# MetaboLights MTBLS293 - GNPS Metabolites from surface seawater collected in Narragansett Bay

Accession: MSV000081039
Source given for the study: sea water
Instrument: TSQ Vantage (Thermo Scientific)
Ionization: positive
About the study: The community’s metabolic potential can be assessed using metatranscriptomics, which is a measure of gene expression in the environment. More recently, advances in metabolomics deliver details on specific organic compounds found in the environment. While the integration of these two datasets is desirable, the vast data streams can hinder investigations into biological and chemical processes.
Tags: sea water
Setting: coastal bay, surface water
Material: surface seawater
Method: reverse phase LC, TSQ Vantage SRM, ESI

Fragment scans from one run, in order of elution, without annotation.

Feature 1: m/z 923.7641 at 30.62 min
strong (>30%): 639.4404 641.4720
medium (5-30%): 319.3214 321.3473 347.2409 355.3716 613.2352 627.5894 640.5579 667.6130 787.3315 864.0318
weak (<5%): 362.9278 509.9662 668.4719 684.6710 686.3804 906.2478

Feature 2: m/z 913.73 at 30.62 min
strong (>30%): 655.3897 656.6202
medium (5-30%): 334.2527 579.2301 613.6213 614.5908 615.5907 616.4160 628.6768 629.7225 630.6352 631.6182 642.7268 654.2552 657.2953 708.7350 744.1838 745.2534 776.8054 797.0171 815.5442 838.0347 845.2474 859.2318 895.5789
weak (<5%): 319.2909 398.0712 557.8776

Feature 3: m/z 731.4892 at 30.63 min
strong (>30%): 275.2371 359.2172 431.4445 433.1890 467.2661 563.5275 605.1391 607.4849 662.6428 663.2672 671.0181 689.1182 713.3153
medium (5-30%): 415.1979 420.3315 421.2164 535.6729 541.3442 561.0294 587.6539 594.7783 595.7281 602.1760 611.6262 648.6252 671.6804 676.0472 687.5365

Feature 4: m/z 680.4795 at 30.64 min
strong (>30%): 352.1003 598.2307 621.4094 664.2037
medium (5-30%): 285.0372 330.3884 369.1534 381.3347 393.3137 422.3700 487.5683 521.4937 524.5865 544.6546 552.8027 561.5781 564.6782 568.0985 578.5646 597.0750 611.4350 613.6584 620.4234 634.8695 636.9489 651.3625 663.3794 664.7414

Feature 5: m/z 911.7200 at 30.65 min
strong (>30%): 613.4982 614.4355 615.3865 653.5170 654.5148 655.5970
medium (5-30%): 283.2932 319.0120 344.8207 467.4895 525.3163 625.3160 628.6752 636.3395 667.5768 706.5496 793.2572 848.6442 850.8556 857.6098
weak (<5%): 333.4032 626.2496

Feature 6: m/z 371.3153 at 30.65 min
strong (>30%): 128.9101 147.0047 240.8380 258.9532
medium (5-30%): 110.9813 215.8964 245.3105 290.3622 302.8407 313.2444 328.9764 353.1811 355.1164
weak (<5%): 254.7569 309.1489 327.0146 344.3899

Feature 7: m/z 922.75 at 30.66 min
strong (>30%): 319.1118 639.3835
medium (5-30%): 637.5516 650.7505 786.5667
weak (<5%): 339.3247 359.2305 625.5241 640.0458 718.4943 776.5264 806.1753

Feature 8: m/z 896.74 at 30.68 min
strong (>30%): 319.1885 613.4425 639.5052
medium (5-30%): 642.0181 857.3961
weak (<5%): 860.6061

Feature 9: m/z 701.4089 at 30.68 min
strong (>30%): 430.6893 445.1100 566.6760 684.4808
medium (5-30%): 207.0798 281.0269 341.2152 355.1202 392.1989 407.3030 429.1826 498.7860 509.3503 530.7867 541.5685 565.6555 620.1948 623.1328 634.0473 634.7397 644.3760 655.9812 656.7518 664.4073 683.5724
weak (<5%): 448.4519 589.7504

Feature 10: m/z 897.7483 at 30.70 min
strong (>30%): 615.4525 641.4620
medium (5-30%): 319.2085 321.2882 599.5630 613.4698 640.5135 642.5369
weak (<5%): 577.5800 616.5023

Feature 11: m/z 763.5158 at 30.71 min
strong (>30%): 393.3099 626.5262 703.3176
medium (5-30%): 333.3346 354.0540 378.3660 429.1218 435.1979 453.9481 506.3785 510.4200 557.7222 583.6107 604.2377 623.4918 643.7018 650.9771 657.4146 665.1584 693.7701 695.0023 705.7516 710.1567 720.4897 735.7567 743.6620 745.5366 750.0555

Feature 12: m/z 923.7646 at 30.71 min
strong (>30%): 639.4592 640.4742
medium (5-30%): 319.2452 625.6088 627.4369 641.3899 718.6803 786.5645 803.5474 863.3089
weak (<5%): 841.2101

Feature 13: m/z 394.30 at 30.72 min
strong (>30%): 281.1588 282.1785 376.3183 377.2732
medium (5-30%): 129.9843 210.2499 226.0045 227.1062 246.0842 272.0794 306.1570 312.2053 321.2509 323.2021 334.1794 351.0703 354.1960 361.3634 364.2103 366.0945
weak (<5%): 219.7870 280.3031 358.7514

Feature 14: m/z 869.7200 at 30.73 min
strong (>30%): 869.7142
medium (5-30%): 613.5381
weak (<5%): 319.2977 545.5170 575.3124 612.7502 658.7293 703.7607 732.8346 753.4625 762.5693 801.2143 850.9498

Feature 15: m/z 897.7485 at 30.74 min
strong (>30%): 615.6517 616.5621 641.5429 642.4344
medium (5-30%): 319.2222 320.2267 321.2025 322.2880 600.5372 613.3973 614.4895 643.4804 838.9084
weak (<5%): 487.2672 601.9692 617.5459 637.5370 674.2675 680.2167 830.4182 839.7710 851.4631

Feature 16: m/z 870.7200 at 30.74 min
strong (>30%): 319.1885 613.4837
medium (5-30%): 462.8840 573.4879 610.4640 614.5984 618.0852 707.2852 718.7144 734.4374
weak (<5%): 294.0880 476.0923 572.4388 582.6484 588.2569 609.2880 753.9824 761.8096 776.7355 810.4001 828.3082

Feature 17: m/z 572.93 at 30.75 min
strong (>30%): 316.8946 318.8636
medium (5-30%): 317.8689
weak (<5%): 436.7861 504.8538 554.3159

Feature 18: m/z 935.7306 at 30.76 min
strong (>30%): 639.5724 640.5629
medium (5-30%): 653.6154 654.7253 685.4085 785.1349 799.8267 800.6009 801.3283 817.5635 846.4998 869.0700 877.6447 879.8095 891.5087 918.7216
weak (<5%): 319.1137 543.2053 609.7017 765.0350 863.8266 902.5953 919.5068

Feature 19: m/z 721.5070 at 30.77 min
strong (>30%): 495.1391 584.8640 585.7000 652.6523 661.5469 703.5312
medium (5-30%): 389.1801 421.3663 423.2580 447.2040 448.8562 455.3208 458.8280 467.3376 469.3129 493.4090 516.1206 531.1183 533.9012 547.6536 567.4140 601.2387 617.5619 635.3003 639.5601 670.3165 683.4924 688.9958

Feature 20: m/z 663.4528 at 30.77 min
strong (>30%): 552.1942 608.2643
medium (5-30%): 496.3238 551.1130 605.2541 607.3849
weak (<5%): 293.9527

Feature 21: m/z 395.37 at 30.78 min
strong (>30%): 159.1884 215.2309 229.1219 241.2489 255.3016 257.2240 258.8537 283.3196 297.1879 311.3050 313.3711
medium (5-30%): 135.1406 137.0021 146.8825 161.1596 201.2249 213.2244 217.1744 219.0467 268.9372 273.1716 282.0699 285.2738 299.3515 339.1960 350.7099 357.3661 367.2954

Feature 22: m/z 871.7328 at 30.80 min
strong (>30%): 321.2468 615.4201
medium (5-30%): 599.6760 614.4664 616.5100 756.3162 804.2145
weak (<5%): 475.5058 529.3015 574.1217 575.7826 589.7003 729.4100 766.4053

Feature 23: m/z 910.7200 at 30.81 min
strong (>30%): 613.4512 653.4130
medium (5-30%): 298.8708 614.5675 625.4970 627.5526 639.6648 850.4136
weak (<5%): 319.1237 430.9376 432.1519 605.5230 655.7153 673.4033 841.4074

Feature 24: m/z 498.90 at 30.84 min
strong (>30%): 362.7859 430.7967
medium (5-30%): 226.9632 453.3383 480.3703 481.2176
weak (<5%): 320.3256 371.1883 414.1959 415.1505 416.1941 462.3611 465.1223

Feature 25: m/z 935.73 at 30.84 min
strong (>30%): 638.4305 875.4790 904.8902
medium (5-30%): 605.5563 654.6611 687.4266 809.7436 893.5588 918.8417

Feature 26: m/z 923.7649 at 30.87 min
strong (>30%): 640.4089 641.5630 642.4361
medium (5-30%): 319.3638 320.1479 321.3765 322.2398 566.6827 625.2166 627.8456 628.4132 629.3193 639.4299 669.6438 745.9186 788.6523 857.3633 865.3214 879.3373 880.5423 906.7489 907.2831
weak (<5%): 268.0282 613.4158 668.5394 720.7531 738.4542 777.4532

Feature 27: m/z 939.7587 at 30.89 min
strong (>30%): 641.5234 643.4763 655.5762
medium (5-30%): 335.0109 357.1367 600.5922 615.4802 616.4414 627.7296 642.6737 657.6838 683.9503 693.5942 707.8911 759.4712 771.5911 871.5547
weak (<5%): 347.2350 619.0714 666.7408 780.3187 804.7582 811.5326 881.8384

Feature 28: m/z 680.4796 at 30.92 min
strong (>30%): 612.6575 619.9844 620.5562 661.4998 662.5686 663.4579
medium (5-30%): 305.0851 358.3402 375.3560 391.4016 421.3609 439.4644 465.4328 491.7238 502.4994 511.8066 525.2468 535.6134 544.3582 559.1695 573.8566 575.4114 597.5121 599.6918 618.4185 621.2557 648.4421 652.8970

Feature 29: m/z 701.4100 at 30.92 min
strong (>30%): 445.1418 525.6295 532.9707 564.6393 575.3585 611.2082 619.4212 632.0819 632.7027 643.6674 654.8817 664.9601
medium (5-30%): 246.1364 433.3615 481.1052 516.0305 545.5851 601.5670 618.1973 633.4181 683.0362 683.6233
weak (<5%): 369.0000 507.1667 559.1667 615.0834

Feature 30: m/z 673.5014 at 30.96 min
strong (>30%): 319.3033 375.2420
medium (5-30%): 235.2129 292.1361 298.1788 321.1190 357.1881 365.0771 377.2086 428.2450 435.0534 494.9638 501.4251 512.3748 529.4598 531.2637 533.3851 536.6988 537.2626 554.7282 585.5558 587.6672 604.6027 612.9370 613.4658 627.4199 630.5582 655.4263

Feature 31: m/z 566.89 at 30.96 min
strong (>30%): 430.6591
medium (5-30%): 484.3158 498.7656

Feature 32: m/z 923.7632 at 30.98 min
strong (>30%): 319.2696 639.5432 641.4696
medium (5-30%): 321.2067 605.8159 627.5744 640.5539 661.2906 667.6613 788.3942 856.1826 888.5622 894.3906
weak (<5%): 568.3291 576.0798 613.5129 629.6363 643.6562 645.8250 761.6038 804.5614 839.3448

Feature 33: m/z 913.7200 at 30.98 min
strong (>30%): 614.5371 615.5500 616.4785 656.5654 844.7614 853.4723
medium (5-30%): 318.9904 402.6783 505.7822 545.5330 613.5164 627.8149 630.5836 631.4840 655.0027 655.5480 657.4919 658.7554 691.2123 724.2808 728.7418 751.6785 776.0560 777.2476 792.5618 855.0069 855.5840 903.8945

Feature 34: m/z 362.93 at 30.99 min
strong (>30%): 226.9153
medium (5-30%): 294.8601
weak (<5%): 280.3282 345.0778

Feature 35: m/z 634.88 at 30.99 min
strong (>30%): 498.7150 566.6482
medium (5-30%): 293.0306 362.8113 430.9673 574.5096 575.4164 617.1790
weak (<5%): 309.3318 465.9446 467.2239 489.3358 492.8560 498.0439 503.0597 510.1987 515.3383 554.0955 572.3660 589.1678 617.7089

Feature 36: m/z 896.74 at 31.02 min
strong (>30%): 319.2305 613.4715 639.4552
medium (5-30%): 760.5515
weak (<5%): 738.8301 828.1448

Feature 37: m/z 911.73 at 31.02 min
strong (>30%): 613.5413 614.5341 615.4946 653.4962 654.5884 655.4622
medium (5-30%): 334.1330 506.7000 598.6160 599.5576 616.3055 626.5963 627.1144 628.6590 629.4984 641.5132 658.9528 780.9213 791.5286 851.6166 875.4740 893.4099

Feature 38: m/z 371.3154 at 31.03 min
strong (>30%): 128.9918 146.9184 259.0172
medium (5-30%): 110.9123 241.0201 254.8290 302.8774 352.9678 355.1572
weak (<5%): 290.1644 314.1165 328.1629 330.6721 334.9730

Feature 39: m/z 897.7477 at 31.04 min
strong (>30%): 615.3859 641.5472
medium (5-30%): 319.3511 321.3610 599.4839 613.4593 640.3671 640.9924 642.5179
weak (<5%): 577.3196 614.4823 616.5334 838.9486

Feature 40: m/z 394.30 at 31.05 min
strong (>30%): 281.1052 282.0487
medium (5-30%): 216.2608 270.9021 312.2117 353.1199
weak (<5%): 152.0313 221.2236 242.2869 243.1184 259.0387 295.2632 307.0936 311.1964 342.3898 349.9259 358.2230

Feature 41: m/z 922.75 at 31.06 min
strong (>30%): 639.4833
medium (5-30%): 319.1420 862.0325 862.7301
weak (<5%): 387.2403 514.6254 583.0195 625.5692 640.6516 770.3935 904.9630

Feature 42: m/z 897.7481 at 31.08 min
strong (>30%): 319.2678 321.2301 614.3950 641.5397 642.4246
medium (5-30%): 322.1903 600.3270 615.5283 616.5731 620.6693 840.4695 880.8625
weak (<5%): 578.8930 602.3394 613.3107 617.5225 663.6332 832.1320 838.5787

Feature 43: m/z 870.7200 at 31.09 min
strong (>30%): 319.2331 613.4467
medium (5-30%): 598.9565 614.7523
weak (<5%): 808.6068

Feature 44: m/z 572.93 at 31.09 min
strong (>30%): 316.9784 318.8610
medium (5-30%): 317.9283 411.0131 554.1892
weak (<5%): 436.7849 467.3980 504.8260 514.2431 529.2365 554.8049

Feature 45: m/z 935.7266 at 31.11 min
strong (>30%): 639.5404 640.5192 654.5186 877.5690
medium (5-30%): 333.2847 564.5690 589.2990 648.6196 653.3450 656.5751 665.7287 677.8248 697.6348 900.2224
weak (<5%): 322.1608 566.5417 639.0070 756.6537 800.9233 893.6938

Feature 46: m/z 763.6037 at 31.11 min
strong (>30%): 393.4625 703.5801
medium (5-30%): 445.0384 451.4470 528.4193 586.3867 595.4024 596.3958 604.3557 634.6940 655.0914 657.4371 664.4252 681.8066 694.4090 695.0804 695.6660 705.8664 716.7852 717.4073 721.2371 745.6179 746.2986
weak (<5%): 248.8695 406.3296 489.2955 621.5351 719.1970

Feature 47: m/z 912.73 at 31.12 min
strong (>30%): 613.5480 615.5677 655.5500
medium (5-30%): 333.4105 504.2254 612.6605 614.6076 625.1996 654.3676 656.5686 776.1987 776.7507 830.2125 852.3400 881.7135
weak (<5%): 309.2765 483.0083 627.5555 629.2894 740.4092 760.5735 769.3443 795.5912 853.0672 855.7399 895.2849

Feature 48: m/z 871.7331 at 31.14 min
strong (>30%): 321.2060 615.4932
medium (5-30%): 551.5406 613.8831 672.9813 766.4862
weak (<5%): 357.1380 483.4850 494.2657 803.4955 811.9689 818.6313 837.8243

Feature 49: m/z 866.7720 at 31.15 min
strong (>30%): 746.4153 806.4755
medium (5-30%): 259.1570 414.4559 424.0869 451.4966 464.1580 531.4987 575.4313 581.2518 584.3698 592.9008 609.4912 611.1948 708.3749 729.9001 748.5295 760.3901 766.4326 805.7000 808.3674 808.9013 830.5563 848.7502
weak (<5%): 699.6095 750.7034

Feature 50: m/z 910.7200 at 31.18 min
strong (>30%): 613.5041 653.4802 910.7112
medium (5-30%): 627.3113
weak (<5%): 319.2784 614.4308 615.5936 625.3882 654.5322 703.4824 824.8547 842.0950 850.4513

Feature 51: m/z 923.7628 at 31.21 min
strong (>30%): 319.2676 640.3933 642.5609
medium (5-30%): 321.2432 322.3812 341.2799 349.4312 553.0643 626.5764 639.4124 641.0119 641.5708 653.0230 679.5157 788.9799 790.3461 797.3423 853.6983 865.4902 871.3243 907.4667
weak (<5%): 371.1706 447.0893 606.5349 654.3434 655.3606
